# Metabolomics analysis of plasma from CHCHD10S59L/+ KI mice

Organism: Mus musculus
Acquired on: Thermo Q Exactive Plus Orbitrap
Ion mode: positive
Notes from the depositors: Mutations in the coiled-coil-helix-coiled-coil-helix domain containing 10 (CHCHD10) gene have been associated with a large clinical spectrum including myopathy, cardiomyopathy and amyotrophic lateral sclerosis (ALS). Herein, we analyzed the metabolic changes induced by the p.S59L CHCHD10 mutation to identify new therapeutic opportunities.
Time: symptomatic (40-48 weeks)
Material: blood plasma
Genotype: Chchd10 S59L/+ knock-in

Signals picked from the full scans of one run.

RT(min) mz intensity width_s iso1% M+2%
1.78 157.086 1.2e6 5 11 -
1.78 181.038 2.8e5 9 - -
1.79 759.516 6.9e5 10 - -
1.79 273.145 1.1e6 5 - -
1.80 210.161 4.9e5 1 - -
1.80 111.092 4.5e5 6 - -
1.80 126.055 3.7e5 5 - -
1.81 179.041 8.4e5 9 - -
1.81 167.155 2.8e5 6 - -
1.81 83.061 1.7e6 33 - -
1.81 266.114 2.9e5 4 - -
1.82 499.058 1.1e6 10 - -
1.82 497.061 8.7e5 9 - -
1.82 285.048 6.6e5 9 - -
1.83 713.070 1.3e6 9 - -
1.83 123.100 5.7e5 32 - -
1.83 287.045 4.3e5 9 - -
1.83 711.073 1.1e6 9 17 -
1.83 391.055 5.9e5 9 - -
1.83 283.051 4.4e5 9 - -
1.84 519.490 3.4e5 7 38 -
1.84 395.049 3.1e5 9 - -
1.84 446.055 1.9e6 9 - -
1.84 444.058 1.6e6 9 - -
1.84 448.052 1.2e6 9 - -
1.84 336.054 1.1e6 9 - -
1.84 501.055 9.0e5 10 - -
1.84 450.049 4.6e5 9 - -
1.85 715.067 1.0e6 9 - -
1.85 177.044 8.9e5 9 - -
1.85 717.064 5.4e5 9 - -
1.85 495.064 3.1e5 10 - -
1.85 389.058 2.6e5 9 - -
1.85 115.051 1.6e6 5 6 -
1.85 133.061 8.5e5 4 - -
1.85 442.061 5.9e5 9 - -
1.85 90.056 6.5e5 5 - -
1.87 342.045 7.2e5 9 - -
1.87 338.051 2.1e6 9 - -
1.87 340.048 1.8e6 9 - -
1.87 102.067 6.6e5 1 - -
1.87 393.052 5.9e5 9 - -
1.87 503.052 4.0e5 10 - -
1.88 709.076 5.5e5 9 - -
1.88 517.332 7.9e5 2 24 -
1.89 500.306 1.5e6 2 33 -
1.89 482.295 1.4e6 2 29 -
1.89 309.112 6.5e5 2 13 -
1.89 458.268 2.6e5 2 - -
1.89 133.086 2.8e5 3 - -
1.89 421.273 2.7e5 2 - -
1.89 220.097 2.1e6 3 12 -
1.89 438.299 8.1e5 2 28 -
1.89 269.096 4.5e5 6 - -
1.89 209.118 4.4e5 6 - -
1.89 205.134 4.0e5 6 - -
1.89 112.051 3.4e5 2 - -
1.89 89.060 2.8e5 3 - -
1.89 93.045 2.6e5 3 - -
1.89 449.216 2.6e5 2 - -
1.89 154.061 2.6e5 3 - -
1.90 191.107 1.8e6 5 13 -
1.90 434.268 1.2e6 2 31 -
1.90 185.165 1.1e6 6 12 -
1.90 223.053 5.6e5 7 - -
1.90 168.139 4.7e5 5 - -
1.90 133.076 4.5e5 8 - -
1.90 436.283 3.7e5 2 - -
1.90 417.242 3.7e5 2 24 -
1.90 305.260 3.3e5 6 - -
1.90 98.985 3.0e5 3 - -
1.90 393.241 8.5e5 2 25 17
1.90 167.107 2.6e5 4 - -
1.91 339.229 1.6e6 12 - -
1.91 410.268 1.5e6 2 20 -
1.91 296.259 1.2e6 3 19 -
1.91 309.218 1.0e6 5 18 -
1.91 402.133 8.3e5 6 23 34
1.91 104.108 8.2e5 1 - -
1.91 228.171 5.4e5 5 - -
1.91 461.134 3.4e5 3 - -
1.91 422.154 2.9e5 4 - -
1.91 341.317 2.7e5 2 - -
1.91 492.345 2.7e5 4 - -
1.91 375.323 2.6e5 2 - -
1.91 320.138 2.0e6 3 16 35
1.91 62.038 1.7e6 4 - -
1.91 123.056 1.1e6 20 - -
1.91 323.234 9.9e5 10 - -
1.91 327.229 9.4e5 6 23 -
1.91 311.234 9.0e5 7 - -
1.91 230.139 8.5e5 3 - -
1.91 341.245 5.9e5 11 25 -
1.91 373.234 3.8e5 6 25 -
1.91 471.198 3.1e5 2 - -
1.91 372.287 2.6e5 3 - -
1.92 102.067 1.8e6 4 - -
1.92 325.213 5.0e5 16 - -
1.92 370.308 3.8e5 6 - -
1.92 275.197 3.4e5 3 - -
1.92 173.129 3.8e5 6 - -
1.93 299.197 2.7e5 7 - -
1.95 172.097 1.9e6 4 7 -
1.95 283.176 5.1e5 7 - -
1.95 313.213 2.9e5 7 - -
1.96 263.103 3.5e5 4 - -
1.96 304.224 2.6e5 3 - -
1.96 357.239 1.7e6 6 - -
1.96 332.332 8.3e5 5 - -
1.96 532.315 4.5e5 6 - -
1.96 138.055 3.0e5 5 - -
1.96 402.298 3.0e5 5 - -
1.97 314.218 3.2e5 6 - -
1.97 431.099 4.5e5 4 25 -
1.97 486.297 2.6e5 7 - -
1.98 231.171 8.7e5 6 15 -
1.98 321.218 7.0e5 11 21 -
1.98 236.092 6.6e5 3 13 -
1.98 240.171 5.7e5 8 - -
1.98 456.308 4.5e5 5 - -
1.98 476.350 4.1e5 10 34 -
1.98 655.500 4.0e5 5 - -
1.98 358.243 3.5e5 7 - -
1.98 255.098 3.3e5 5 - -
1.98 343.224 2.7e5 10 - -
1.99 340.261 5.3e5 8 22 -
1.99 329.244 4.4e5 8 - -
1.99 438.298 5.9e5 6 - -
1.99 359.217 3.3e5 4 - -
1.99 337.233 3.2e5 8 - -
2.00 538.282 7.8e5 2 29 -
2.00 291.244 3.3e5 12 - -
2.00 340.233 3.1e5 7 - -
2.00 233.150 2.8e5 4 - -
2.00 186.113 2.8e5 6 - -
2.00 83.061 1.4e6 5 - -
2.00 247.014 6.8e5 4 - -
2.00 285.084 3.9e5 5 - -
2.00 497.306 3.0e5 6 - -
2.00 515.316 2.7e5 7 - -
2.00 509.371 2.7e5 10 - -
2.01 199.181 1.8e6 11 14 -
2.01 153.041 1.7e6 5 - -
2.01 336.229 1.2e6 9 - -
2.01 264.040 4.5e5 4 - -
2.01 236.084 4.3e5 8 - -
2.01 119.086 1.3e6 3 - -
2.01 126.022 4.3e5 7 - -
2.02 126.128 9.6e5 8 - -
2.02 279.138 8.9e5 6 11 -
2.02 118.066 7.9e5 11 - -
2.02 216.162 3.1e5 7 - -
2.02 162.092 3.1e5 6 - -
2.03 482.286 4.0e5 9 - -
2.03 110.097 3.0e5 7 - -
2.03 136.112 1.9e6 9 12 -
2.03 194.115 1.0e6 7 8 -
2.03 236.138 6.4e5 8 - -
2.03 227.176 5.8e5 6 16 -
2.03 67.055 5.4e5 5 - -
2.03 153.139 3.2e5 7 - -
2.04 173.118 8.9e5 10 16 -
2.04 143.082 5.8e5 5 - -
2.04 462.269 1.3e6 9 32 -
2.05 119.086 1.4e6 2 - -
2.05 254.148 1.0e6 9 15 -
2.05 177.091 5.1e5 6 - -
2.06 91.055 3.2e5 9 - -
2.06 272.161 4.2e5 5 - -
2.07 119.086 1.3e6 3 - -
2.07 561.358 4.8e5 9 - -
2.07 180.102 1.7e6 8 - -
2.07 259.130 1.6e6 5 15 -
2.07 427.304 1.2e6 6 - -
2.07 212.129 4.7e5 7 - -
2.07 483.294 3.6e5 9 - -
2.07 111.081 3.2e5 10 - -
2.08 285.218 1.6e6 19 - -
2.08 326.379 8.6e5 3 30 -
2.08 173.157 4.0e5 7 - -
2.08 160.097 1.0e6 14 - -
2.08 152.107 4.8e5 9 - -
2.08 217.192 2.8e5 12 - -
2.09 214.188 3.8e5 3 - -
2.09 142.087 3.0e5 6 - -
2.09 89.060 2.7e5 7 - -
2.09 83.061 1.5e6 4 - -
2.09 284.208 8.8e5 6 - -
2.09 133.086 4.7e5 6 - -
2.09 243.171 2.7e5 7 - -
2.09 220.089 2.7e5 10 - -
2.10 256.176 1.4e6 5 14 -
2.10 129.066 7.9e5 4 - -
2.10 225.160 5.7e5 9 - -
2.10 496.274 1.3e6 9 33 -
2.11 265.101 6.1e5 7 - -
2.12 187.145 2.9e5 6 - -
2.13 532.315 8.9e5 9 - -
2.13 216.124 6.1e5 3 - -
2.13 163.076 5.2e5 11 - -
2.13 256.155 4.3e5 7 - -
2.13 204.069 3.9e5 4 - -
2.13 168.066 3.0e5 7 - -
2.14 115.051 6.8e5 4 - -
2.14 291.065 4.1e5 9 - -
2.14 273.181 3.2e5 6 - -
2.14 128.071 2.1e6 276 - -
2.14 346.235 3.6e5 6 - -
2.14 286.221 3.0e5 15 - -
2.14 358.244 2.6e5 6 - -
2.14 150.055 3.7e5 7 - -
2.14 153.091 3.3e5 5 - -
2.15 177.132 4.2e5 6 - -
2.15 151.097 3.5e5 23 - -
2.15 159.102 3.2e5 7 - -
2.15 266.114 7.2e5 4 19 -
2.15 142.095 6.1e5 6 - -
2.15 559.343 3.1e5 9 - -
2.15 299.197 2.6e5 6 - -
2.16 442.292 1.9e6 6 - -
2.17 283.166 3.0e5 9 - -
2.18 97.065 1.9e6 6 7 -
2.18 110.061 2.9e5 6 - -
2.18 443.296 4.8e5 5 - -
2.18 417.258 5.6e5 6 - -
2.18 151.062 4.6e5 6 - -
2.19 245.150 3.1e5 4 - -
2.20 177.066 6.7e5 5 - -
2.21 114.092 1.1e6 9 - -
2.22 356.255 9.5e5 10 - -
2.22 108.045 8.8e5 5 - -
2.22 219.077 5.0e5 6 16 -
2.22 270.182 4.2e5 7 - -
2.22 174.055 2.9e5 15 - -
2.22 123.081 7.1e5 11 8 -
2.22 155.053 4.3e5 5 - -
2.23 178.090 3.9e5 6 - -
2.25 141.111 5.1e5 7 - -
2.25 109.032 3.6e5 5 - -
2.25 95.086 1.2e6 22 - -
2.25 130.050 4.8e5 3 - -
2.25 190.071 4.7e5 3 - -
2.26 112.113 7.5e5 7 11 -
2.26 254.187 7.4e5 9 - -
2.26 268.105 2.6e5 7 - -
2.26 378.165 6.4e5 9 31 -
2.26 353.256 3.0e5 6 - -
2.26 339.240 3.0e5 5 - -
2.27 183.113 2.0e6 6 - -
2.27 166.087 7.2e5 26 11 -
2.27 196.134 3.2e5 7 - -
2.27 105.070 3.2e5 9 - -
2.27 88.076 1.9e6 61 - -
2.27 207.150 1.3e6 8 - -
2.27 201.143 1.2e6 7 - -
2.27 185.165 6.4e5 7 13 -
2.27 357.213 5.4e5 6 33 -
2.27 272.198 3.3e5 10 - -
2.27 435.396 2.7e5 22 - -
2.28 379.195 1.3e6 7 19 -
2.28 344.215 4.8e5 12 - -
2.30 230.139 1.3e6 8 13 -
2.30 243.143 4.2e5 7 - -
2.30 151.112 3.2e5 7 - -
2.30 168.139 3.2e5 6 - -
2.30 259.166 1.1e6 5 13 -
2.30 130.159 3.9e5 20 - -
2.31 133.102 3.1e5 7 - -
2.31 368.426 4.7e5 6 34 -
2.32 287.197 6.6e5 6 - -
2.32 184.134 2.9e5 6 - -
2.33 389.227 3.8e5 8 - -
2.33 210.124 2.7e5 14 - -
2.33 417.222 1.0e6 14 - -
2.34 109.102 1.0e6 3 - -
2.34 391.206 5.5e5 7 - -
2.34 293.096 3.6e5 6 - -
2.34 328.234 1.1e6 5 18 -
2.34 398.101 3.2e5 6 - -
2.35 377.228 4.7e5 6 - -
2.36 284.179 9.0e5 5 - -
2.36 358.369 3.7e5 4 - -
2.36 443.234 9.7e5 11 31 -
2.36 471.269 6.5e5 5 - -
2.36 305.158 3.3e5 6 - -
2.36 639.189 2.6e5 2 - -
2.37 468.227 1.8e6 3 27 29
2.37 128.016 9.9e5 7 - -
2.37 271.202 9.9e5 14 - -
2.37 115.054 6.1e5 4 - -
2.37 138.995 5.7e5 7 - -
2.37 141.010 5.4e5 7 - -
2.37 128.062 4.9e5 7 - -
2.37 437.232 3.2e5 3 - -
2.37 418.225 3.1e5 8 - -
2.37 138.091 3.0e5 2 - -
2.37 453.228 3.0e5 2 - -
2.37 151.116 8.9e5 1 - -
2.37 516.363 5.2e5 5 22 -
2.37 228.123 5.2e5 5 - -
2.37 154.078 3.5e5 4 - -
2.37 190.050 3.4e5 8 - -
2.37 290.208 3.1e5 3 - -
2.38 165.011 1.4e6 7 15 31
2.38 208.070 1.1e6 7 - -
2.38 165.047 7.7e5 8 - -
2.38 136.022 2.9e5 13 - -
2.38 163.031 2.0e6 7 15 31
2.38 481.283 1.3e6 9 - -
2.38 517.304 9.0e5 8 - -
2.38 264.109 8.8e5 6 - -
2.38 528.344 8.1e5 3 25 -
2.38 140.107 5.4e5 6 - -
2.38 237.088 3.8e5 3 - -
2.38 287.161 3.4e5 7 - -
2.38 157.098 2.9e5 6 - -
2.38 166.042 1.8e6 7 16 37
2.38 304.285 6.5e5 8 - -
2.38 186.222 5.6e5 13 - -
2.38 153.070 3.5e5 6 - -
2.38 129.070 3.4e5 4 - -
2.38 469.253 3.0e5 11 - -
2.38 143.086 2.7e5 6 - -
2.39 189.047 2.1e6 7 - -
2.39 599.505 3.8e5 10 47 -
2.39 390.222 3.2e5 12 - -
2.39 138.092 4.9e5 3 - -
2.39 241.082 3.1e5 5 - -
2.39 392.211 3.0e5 10 - -
2.39 120.081 2.7e5 9 - -
2.40 298.115 8.0e5 5 - -
2.40 151.031 6.4e5 6 - -
2.40 423.432 3.8e5 3 37 -
2.40 276.109 3.2e5 4 - -
2.40 463.271 2.9e5 7 - -
2.40 166.073 1.0e6 5 - -
2.40 191.044 6.8e5 7 - -
2.40 233.983 4.0e5 12 - -
2.40 138.011 3.3e5 6 - -
2.41 60.045 7.8e5 41 - -
2.41 282.090 3.0e5 4 - -
2.42 235.072 1.0e6 4 10 -
2.42 445.254 3.3e5 10 - -
2.42 220.119 2.8e5 4 - -
2.42 106.087 2.1e6 3 - -
2.42 217.061 1.3e6 4 - -
2.42 221.166 6.5e5 7 - -
2.42 165.028 4.3e5 3 - -
2.42 207.088 3.9e5 2 - -
2.42 466.177 3.7e5 9 - -
2.42 232.119 3.0e5 13 - -
2.42 248.084 2.7e5 5 - -
2.42 315.192 9.7e5 5 17 -
2.42 331.133 9.0e5 6 - -
2.42 378.211 7.2e5 4 - -
2.42 162.055 6.0e5 5 - -
2.42 257.114 5.3e5 5 - -
2.42 300.290 4.3e5 6 - -
2.43 275.994 3.1e5 12 - -
2.43 129.070 2.8e5 3 - -
2.43 430.128 2.6e5 5 - -
2.43 204.057 6.4e5 9 - -
2.43 244.080 5.0e5 9 - -
2.43 115.054 4.3e5 3 - -
2.44 106.087 1.9e6 43 - -
2.44 291.244 7.6e5 11 - -
2.44 448.307 3.4e5 5 - -
2.44 346.144 2.7e5 6 - -
2.44 83.061 1.6e6 24 - -
2.44 420.235 1.0e6 6 - -
2.44 403.206 9.2e5 12 - -
2.44 259.185 3.7e5 8 - -
2.46 223.145 9.1e5 9 - -
2.46 181.036 4.8e5 7 - -
2.46 466.318 4.6e5 5 29 -
2.46 244.264 2.8e5 13 - -
2.46 224.174 2.7e5 5 - -
2.46 163.060 6.7e5 7 - -
2.46 182.029 3.9e5 6 - -
2.46 404.210 2.8e5 7 - -
2.47 126.022 1.1e6 6 - -
2.47 392.201 4.6e5 14 - -
2.47 192.033 4.3e5 7 - -
2.47 410.052 3.3e5 9 - -
2.47 430.297 3.0e5 6 - -
2.47 365.107 2.9e5 8 - -
2.47 168.033 6.8e5 6 - -
2.47 109.029 3.4e5 6 - -
2.49 85.029 1.6e6 7 5 -
2.49 97.029 7.5e5 8 - -
2.49 360.151 4.1e5 5 - -
2.50 145.050 1.6e6 7 - -
2.50 127.039 6.3e5 8 - -
2.51 294.004 6.3e5 10 - -
2.51 143.118 4.5e5 7 - -
2.51 449.150 4.3e5 7 - -
2.53 361.195 8.5e5 13 - -
2.53 271.166 6.8e5 6 - -
2.53 395.401 4.7e5 16 - -
2.53 144.983 4.3e5 14 - -
